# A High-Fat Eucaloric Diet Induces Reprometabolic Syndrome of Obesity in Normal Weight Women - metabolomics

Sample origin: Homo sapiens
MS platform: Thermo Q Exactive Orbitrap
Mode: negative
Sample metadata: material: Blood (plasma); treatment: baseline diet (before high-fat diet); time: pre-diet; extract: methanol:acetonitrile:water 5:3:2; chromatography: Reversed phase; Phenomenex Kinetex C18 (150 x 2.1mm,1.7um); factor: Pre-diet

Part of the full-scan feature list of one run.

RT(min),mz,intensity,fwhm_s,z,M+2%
0.44,94.979,3.0e6,4,-,-
0.46,369.983,4.1e5,1,-,-
0.47,697.011,2.0e6,2,1,20
0.47,696.012,1.9e6,2,-,-
0.47,380.999,4.8e5,2,-,-
0.48,348.001,5.0e7,2,-,-
0.48,695.014,1.1e6,2,-,-
0.48,303.003,4.7e5,2,-,-
0.48,347.003,5.9e7,3,-,-
0.48,348.998,2.1e7,3,1,13
0.48,173.995,2.0e7,3,1,4
0.48,344.006,8.2e6,2,-,-
0.48,171.498,5.4e6,2,2,-
0.48,302.006,1.5e6,3,-,-
0.48,678.040,1.2e6,2,1,-
0.48,342.998,1.1e6,2,-,-
0.48,352.997,9.8e5,4,-,-
0.48,512.522,7.7e5,2,2,-
0.48,512.022,7.0e5,2,-,-
0.48,640.094,6.4e5,3,-,-
0.48,304.001,5.2e5,3,-,-
0.48,641.090,4.3e5,4,-,-
0.49,172.997,5.2e7,3,2,-
0.49,174.994,2.6e6,3,2,-
0.49,174.496,1.9e6,3,2,-
0.49,258.016,1.8e6,3,1,33
0.49,677.041,1.4e6,3,-,-
0.49,338.017,8.6e5,2,2,-
0.49,143.081,7.8e5,2,-,-
0.49,503.036,1.3e6,2,2,-
0.49,504.034,5.8e5,2,2,-
0.50,165.009,2.3e6,3,2,-
0.50,329.532,2.1e6,2,-,-
0.50,494.049,1.5e6,2,1,-
0.50,183.516,4.5e5,3,-,-
0.50,494.551,4.3e5,2,2,-
0.50,164.010,4.1e8,3,2,-
0.50,329.031,7.5e7,3,1,2
0.50,123.042,1.0e7,2,1,-
0.50,166.007,9.2e6,3,2,-
0.50,173.499,3.4e6,3,-,-
0.50,659.069,2.7e6,3,1,-
0.50,164.509,2.4e6,3,-,-
0.50,284.033,2.0e6,3,1,-
0.50,201.087,1.9e6,3,-,-
0.50,333.023,1.7e6,3,1,-
0.50,114.055,1.5e6,2,1,-
0.50,168.005,1.0e6,3,2,-
0.50,123.543,8.4e5,2,-,-
0.50,289.996,7.9e5,2,-,-
0.50,101.047,5.3e5,3,-,-
0.50,353.996,4.6e5,4,-,-
0.50,100.039,4.5e5,3,-,-
0.51,291.084,2.2e8,3,1,2
0.51,145.037,4.5e7,3,1,-
0.51,261.073,5.7e6,3,1,3
0.51,389.051,5.4e6,2,1,3
0.51,621.121,2.7e6,2,1,-
0.51,143.081,2.6e6,2,1,-
0.51,315.050,2.5e6,3,-,-
0.51,289.068,2.3e6,3,1,67
0.51,319.008,2.2e6,3,1,41
0.51,353.011,1.8e6,3,1,9
0.51,158.105,1.6e6,2,1,-
0.51,636.086,1.5e6,2,1,-
0.51,187.072,1.3e6,2,-,-
0.51,112.936,1.2e6,1,-,-
0.51,351.998,1.2e6,4,-,-
0.51,583.174,9.5e5,2,1,-
0.51,272.065,9.3e5,2,-,-
0.51,639.094,8.6e5,2,-,-
0.51,176.001,8.4e5,3,2,-
0.51,426.997,8.4e5,2,-,-
0.51,86.023,7.6e5,3,-,-
0.51,202.095,7.1e5,2,-,-
0.51,157.097,7.1e5,3,-,-
0.51,158.045,6.9e5,2,-,-
0.51,72.771,6.0e5,2,-,-
0.51,156.022,3.0e7,2,2,-
0.51,96.959,1.4e7,2,-,-
0.51,145.539,5.2e6,3,-,-
0.51,157.021,4.2e6,2,-,-
0.51,173.008,7.9e5,2,-,-
0.51,160.024,5.6e5,4,-,-
0.51,88.039,5.3e5,3,-,-
0.51,273.073,5.0e5,2,-,-
0.52,156.522,2.8e6,3,2,-
0.52,98.954,5.1e5,3,-,-
0.52,129.018,4.1e5,5,-,-
0.52,313.053,2.0e7,3,1,2
0.52,191.019,1.2e7,3,1,1
0.52,215.067,8.0e6,3,1,-
0.52,233.078,4.0e6,4,1,-
0.52,135.029,1.3e6,7,1,-
0.52,672.063,1.1e6,2,1,35
0.52,643.090,9.8e5,3,-,-
0.52,116.034,7.9e5,6,-,-
0.52,185.056,7.0e5,6,-,-
0.52,247.093,6.4e5,3,-,-
0.52,105.018,6.3e5,3,-,-
